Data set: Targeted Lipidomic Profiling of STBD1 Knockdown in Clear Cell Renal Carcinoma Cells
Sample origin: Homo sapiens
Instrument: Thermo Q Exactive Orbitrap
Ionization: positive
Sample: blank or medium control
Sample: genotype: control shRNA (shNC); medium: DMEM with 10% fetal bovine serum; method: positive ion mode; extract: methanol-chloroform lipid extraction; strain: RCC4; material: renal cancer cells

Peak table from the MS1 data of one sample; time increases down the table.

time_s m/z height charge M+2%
66 429.2277 1.8e6 - -
67 290.2687 1.2e7 1 -
67 214.2528 3.2e6 - -
67 200.2372 1.5e6 - -
67 258.2789 8.2e5 - -
68 304.2997 6.3e6 1 -
68 286.3103 1.6e6 - -
71 272.2581 5.6e6 1 -
71 256.2632 3.9e6 1 -
71 254.2475 1.1e6 - -
73 288.2530 6.3e5 - -
74 390.3574 7.3e6 1 3
74 412.3395 1.8e6 1 -
74 298.3466 1.3e6 1 -
74 434.3840 8.9e5 1 -
76 302.3052 1.3e8 1 2
76 346.3314 3.3e7 1 3
76 368.3134 2.2e6 1 -
76 324.2872 6.4e5 1 -
76 290.2837 5.1e5 1 -
77 302.2873 9.6e5 1 -
79 314.3416 6.0e5 1 -
80 258.2790 5.9e6 1 -
82 318.3002 3.6e6 1 2
82 242.2840 1.1e6 1 -
84 228.2685 8.4e5 1 -
87 332.3310 2.1e6 1 3
88 339.2084 5.5e5 1 -
88 398.3629 5.0e5 1 4
90 354.3366 1.9e6 1 3
90 300.2897 1.5e6 1 2
90 284.2947 8.0e5 1 -
93 256.2633 4.2e5 1 -
95 326.3781 6.5e5 1 -
96 440.3712 9.7e5 1 4
98 418.3891 2.5e6 1 4
98 396.3448 1.1e6 1 -
98 702.5366 4.0e5 1 15
100 374.3628 1.1e7 1 3
101 330.3365 4.5e7 1 3
101 614.4841 7.9e5 1 8
101 658.5104 5.8e5 1 -
103 444.4048 1.5e6 1 6
103 466.3870 4.5e5 1 -
105 342.3729 1.6e6 1 -
105 570.4579 8.4e5 1 9
105 422.3604 7.5e5 1 -
106 400.3784 6.9e6 1 4
106 526.4316 8.8e5 1 6
108 356.3521 2.7e7 1 3
108 286.3103 2.4e6 1 2
108 496.3398 2.3e6 1 6
108 482.4053 7.0e5 1 -
108 400.3425 5.8e5 1 -
108 316.3090 5.5e5 2 -
109 531.2741 7.0e6 1 8
109 618.3793 1.6e6 1 9
109 548.3009 1.3e6 1 9
109 632.3947 1.3e6 1 10
109 604.3634 6.0e5 1 10
109 397.2008 5.6e5 1 -
109 576.3331 5.1e5 1 -
112 529.3995 3.6e7 1 5
112 551.3813 7.3e6 1 5
112 528.3933 2.4e6 - -
112 567.3554 1.6e6 1 9
112 522.3557 1.4e6 1 7
112 346.3315 1.2e6 1 -
112 590.3491 5.0e5 1 13
112 270.3153 4.9e5 1 -
112 1079.7736 4.3e5 1 -
112 242.2840 4.2e5 1 -
112 438.3790 4.1e5 1 -
114 376.3186 8.9e5 1 -
114 550.3750 4.5e5 - -
114 312.3260 4.4e5 1 -
114 392.3133 4.3e5 1 -
114 336.3259 4.0e5 1 -
116 487.3525 2.8e6 1 4
116 465.4531 4.1e5 1 -
117 352.3209 9.0e5 1 -
117 675.2616 6.5e5 1 10
119 637.3058 3.7e6 1 7
119 654.3323 3.1e6 1 8
119 659.2876 1.1e6 1 8
119 374.3029 7.8e5 1 -
119 681.3432 5.1e5 - -
119 724.4105 4.0e5 1 12
120 738.4262 6.9e5 1 10
124 328.3211 6.1e5 1 -
125 482.3611 4.5e5 1 5
127 438.2984 4.1e5 1 -
137 446.4209 4.2e5 1 5
140 402.3944 2.1e6 1 4
142 358.3680 1.2e7 1 3
152 524.3719 1.5e6 1 5
152 314.3419 4.4e5 1 -
153 354.3369 5.4e5 1 3
155 376.3189 9.3e5 1 3
163 270.3158 5.7e5 1 2
171 431.3847 6.5e5 1 4
171 445.4002 6.0e5 1 5
173 408.3086 4.9e6 1 4
173 228.1959 3.0e6 1 1
173 250.1777 1.5e6 1 -
173 266.1727 8.4e5 1 -
173 430.3643 8.0e5 1 3
173 221.1750 7.6e5 1 -
173 362.3030 5.6e5 1 -
173 211.1693 4.7e5 1 -
173 271.2267 4.5e5 1 -
175 424.2825 1.5e6 1 5
175 227.2117 4.0e5 1 -
188 424.2827 7.0e5 1 6
189 228.1959 1.7e6 1 -
189 408.3087 1.6e6 1 -
189 250.1778 1.1e6 1 -
189 244.1908 5.9e5 1 -
189 266.1727 5.4e5 1 -
189 221.1751 5.1e5 - -
189 362.3030 4.4e5 1 -
191 413.3240 9.6e5 1 4
203 398.4362 4.1e5 1 4
245 558.4378 7.1e5 1 10
250 786.4801 4.6e5 1 21
251 485.5046 1.1e6 1 6
253 716.4016 1.3e6 1 19
259 413.2664 2.5e6 1 3
267 456.4415 2.8e6 1 5
284 659.2665 1.1e6 1 13
284 665.3481 8.9e5 - -
285 666.3718 7.3e5 1 9
287 621.3108 8.2e6 1 8
287 643.2926 4.8e6 1 8
287 722.4311 4.5e6 1 10
287 638.3373 3.5e6 1 7
287 708.4154 2.0e6 1 9
287 652.3529 6.6e5 1 8
287 680.3854 6.6e5 1 4
287 684.3192 5.5e5 1 8
290 407.3856 4.0e5 1 -
295 560.4233 6.0e5 1 7
297 473.3184 2.5e6 1 6
297 574.4390 1.2e6 1 8
297 495.3002 6.7e5 1 5
332 338.3417 1.3e7 1 2
332 675.6766 1.7e6 1 14
332 487.3340 5.4e5 1 6
334 360.3236 8.6e5 1 -
340 513.5363 9.5e5 1 7
352 484.4730 3.3e6 1 6
363 484.4729 2.5e6 1 6
363 670.4683 6.4e5 1 9
389 691.3970 7.2e5 1 20
391 670.4677 1.5e7 1 12
391 653.4412 8.2e6 1 10
391 740.5459 3.4e6 1 13
391 754.5615 3.1e6 1 17
391 726.5302 1.3e6 1 12
391 711.4943 1.2e6 1 -
391 697.4785 1.1e6 1 -
391 712.5173 1.0e6 1 11
391 698.5021 9.1e5 1 13
391 675.4229 8.3e5 1 9
391 684.4832 5.6e5 1 10
393 475.2974 1.2e6 1 -
393 556.5302 6.6e5 1 -
394 632.4804 8.1e5 1 -
394 1356.8019 5.0e5 1 32
394 618.4649 4.0e5 1 -
411 675.5446 5.7e5 1 10
414 541.5674 4.9e5 1 7
416 578.5125 6.1e5 1 8
417 556.5306 2.3e6 1 8
421 678.5075 1.1e6 1 10
421 445.1204 8.7e5 1 21
421 462.1469 6.6e5 1 23
422 701.5599 8.7e5 1 12
424 504.4392 4.6e5 1 13
434 512.5041 3.9e7 1 7
434 534.4859 1.8e6 1 6
434 704.5227 1.1e6 1 11
434 625.5194 6.8e5 1 10
437 698.4993 5.2e5 1 -
442 858.4833 4.6e5 1 29
447 730.5389 4.1e5 1 14
451 570.5480 9.5e5 1 9
460 780.5542 7.9e5 1 12
464 698.4991 1.0e7 1 11
464 681.4726 4.5e6 1 12
464 768.5775 2.8e6 1 13
464 782.5931 2.4e6 1 14
464 739.5257 1.1e6 1 -
464 754.5619 9.9e5 - -
464 755.5593 8.8e5 - -
464 725.5099 8.2e5 1 -
464 740.5463 5.7e5 1 -
464 703.4543 5.1e5 1 9
464 726.5319 5.0e5 1 16
464 712.5146 4.1e5 1 -
466 584.5615 4.8e5 1 7
468 339.2893 5.6e5 1 -
469 1024.6785 4.5e5 1 22
471 1046.6601 5.4e5 1 22
473 715.5823 2.0e6 1 10
474 570.5475 9.1e6 1 8
474 764.5432 2.1e6 1 10
474 759.5878 1.7e6 1 13
474 742.5611 1.4e6 1 -
474 786.5253 1.0e6 1 10
474 708.5385 6.6e5 1 -
474 569.5414 5.9e5 - -
486 725.5566 9.2e6 1 9
486 376.3954 9.5e5 - -
486 828.5518 7.2e5 1 -
486 339.2892 6.9e5 - -
486 764.5219 5.7e5 1 26
486 741.5291 5.6e5 1 -
487 703.5749 1.1e8 1 10
487 806.5694 8.2e6 1 18
487 862.6252 7.0e6 1 17
487 577.5192 4.5e6 1 9
487 884.6074 1.9e6 1 19
487 844.6146 1.7e6 1 -
487 520.5088 1.5e6 1 -
487 756.5540 1.2e6 1 -
487 854.5731 1.0e6 1 13
487 793.5442 6.4e5 1 -
487 702.5738 5.8e5 - -
487 538.5196 5.8e5 - -
487 730.5382 4.8e5 1 -
487 453.2291 4.4e5 - -
489 744.5532 8.5e5 1 -
489 379.3540 8.1e5 - -
489 338.3415 6.4e5 1 -
489 859.5306 4.7e5 1 57
490 832.5850 6.4e6 1 19
490 836.5436 3.7e6 1 21
490 782.5691 2.1e6 1 -
490 764.5584 1.0e6 1 -
490 770.5689 7.6e5 1 -
490 885.5452 6.1e5 1 -
490 740.5237 4.5e5 - -
492 706.5379 3.7e7 1 11
492 603.5347 6.4e6 1 10
492 369.3514 1.5e6 1 -
492 863.5651 1.4e6 1 -
492 880.5908 1.3e6 1 -
493 738.6468 9.1e7 1 11
493 627.5348 1.1e7 1 12
493 737.6408 4.0e6 - -
493 887.5646 4.0e6 1 11
493 728.5199 4.0e6 1 10
493 904.5909 3.6e6 1 20
493 909.5456 8.2e5 1 20
495 760.6285 1.8e7 1 12
495 759.6220 9.5e5 - -
495 776.6045 7.9e5 1 16
495 653.5504 7.9e5 1 -
495 828.6159 7.3e5 1 15
495 1498.2687 4.0e5 - -
496 539.5140 6.5e5 1 -
496 499.5213 5.3e5 1 -
499 584.5614 2.9e6 1 9
499 532.4703 7.3e5 1 -
499 492.4776 4.2e5 1 -
501 732.5539 2.0e7 1 11
501 536.1656 1.2e7 1 33
501 754.5357 5.1e6 1 11
501 766.5740 9.0e5 1 16
501 822.5234 8.6e5 1 13
501 770.5098 4.7e5 - -
503 466.5348 6.3e5 1 -
503 762.5280 5.0e5 1 65
506 782.5694 3.0e6 1 -
506 722.5127 2.1e6 1 12
506 586.4387 9.2e5 1 -
506 804.5519 8.4e5 1 -
506 687.5591 7.1e5 1 -
506 577.5193 6.0e5 1 10
506 744.4940 4.1e5 1 -
509 808.5852 3.7e6 1 15
509 558.4860 9.9e5 1 7
509 830.5673 8.8e5 1 -
509 518.4934 6.5e5 1 -
509 790.5385 5.8e5 1 -
509 788.5468 4.2e5 - -
511 722.5540 1.3e7 1 11
511 700.5723 5.0e6 1 11
511 682.5617 2.5e6 1 11
511 520.5094 7.4e5 1 -
511 738.5281 6.9e5 1 -
511 1422.1206 5.8e5 1 -
511 748.5267 4.5e5 1 -
511 538.5199 4.3e5 1 -
511 1454.1022 4.1e5 1 41
512 834.6009 9.2e5 1 16
514 705.5905 7.2e6 1 10
514 727.5723 3.1e6 1 10
517 758.5695 1.1e7 1 12
517 780.5515 2.8e6 1 -
517 848.5392 5.0e5 1 14
519 540.5352 3.1e7 1 7
519 562.5173 6.1e5 1 -
520 629.5506 9.1e5 1 9
520 740.5230 4.1e5 1 -
523 605.3161 2.5e6 1 -
523 806.5673 2.1e6 1 -
523 716.5230 9.5e5 1 -
523 643.2930 5.3e5 1 -
523 874.5550 4.5e5 1 -
527 766.5385 1.1e6 1 -
527 814.5680 4.1e5 1 -
528 792.5912 1.4e6 1 -
530 843.5829 2.0e6 1 11
530 720.5538 1.3e6 1 -
530 776.0976 1.1e6 - -
530 809.5885 9.8e5 - -
530 690.5438 8.7e5 1 -
530 833.5531 5.3e5 1 -
531 1528.2020 2.2e6 1 39
531 1151.8989 1.8e6 2 -
531 791.5687 1.5e6 - -
531 818.6036 8.4e5 1 -
531 753.7050 5.6e5 - -
531 753.5018 4.4e5 - -
531 1181.3811 4.1e5 - -
533 753.6133 3.4e8 1 11
533 513.5371 6.8e7 1 6
533 531.5477 3.7e7 1 6
533 775.5949 3.4e7 1 12
533 752.6074 2.2e7 - -
533 1194.8182 8.5e6 1 38
533 784.5850 7.0e6 1 15
533 1506.2197 6.8e6 1 47
533 748.5278 5.6e6 1 12
533 1306.1373 2.4e6 1 28
533 271.3119 1.7e6 1 -
533 1199.7729 1.6e6 1 30
533 495.5260 1.5e6 1 -
533 751.6011 9.5e5 - -
533 1505.2135 9.4e5 - -
533 1501.1308 5.9e5 - -
533 289.3226 4.2e5 - -
533 770.5103 4.0e5 - -
535 553.5296 1.9e7 1 8
535 1084.0702 8.4e6 1 27
535 746.5696 8.1e6 1 14
535 692.5590 4.2e6 1 8
535 512.5310 4.2e6 - -
535 530.5416 2.4e6 - -
535 774.5890 2.1e6 - -
535 552.5232 1.3e6 - -
535 766.5743 9.7e5 1 -
535 1083.0640 8.9e5 - -
535 569.5039 8.3e5 1 -
535 575.5857 7.9e5 1 -
535 632.6687 7.3e5 - -
535 716.5587 7.2e5 1 -
535 618.6520 5.3e5 - -
535 1499.1752 4.3e5 - -
536 702.5879 2.2e6 1 -
537 810.6003 2.6e6 1 14
537 724.5696 2.1e6 1 -
537 768.5508 1.0e6 1 -
537 774.5437 7.6e5 1 -
537 714.5415 6.6e5 - -
539 742.5380 8.4e5 1 -
541 629.5503 4.8e5 1 -
541 832.5832 4.1e5 1 -
542 772.5850 3.1e6 1 -
544 766.5383 1.3e6 1 -
544 794.5674 7.8e5 1 -
549 711.5666 2.6e6 1 10
549 768.5899 1.6e6 1 -
550 790.5721 5.4e5 - -
552 605.5507 2.8e6 1 11
552 718.5747 2.6e6 1 -
552 794.6060 1.5e6 1 13
552 740.5568 8.2e5 1 -
552 887.5622 7.1e5 1 16
552 865.5805 6.3e5 1 17
552 882.6067 5.5e5 1 14
552 816.5883 5.5e5 1 -
554 724.5278 4.2e6 1 12
554 746.5102 7.6e5 1 -
555 834.6011 1.5e6 1 -
555 856.5833 4.9e5 1 -
555 459.3024 4.0e5 1 -
557 750.5436 2.7e6 1 -
557 772.5267 5.1e5 1 -
560 731.6066 8.3e5 1 13
563 756.5517 3.6e6 1 -
563 744.5903 1.8e6 1 -
563 824.5390 5.4e5 1 -
563 766.5730 4.8e5 1 -
566 734.5696 1.7e7 1 12
566 726.5429 7.6e5 1 17
568 610.1844 1.4e7 1 40
568 850.5549 1.5e6 1 -
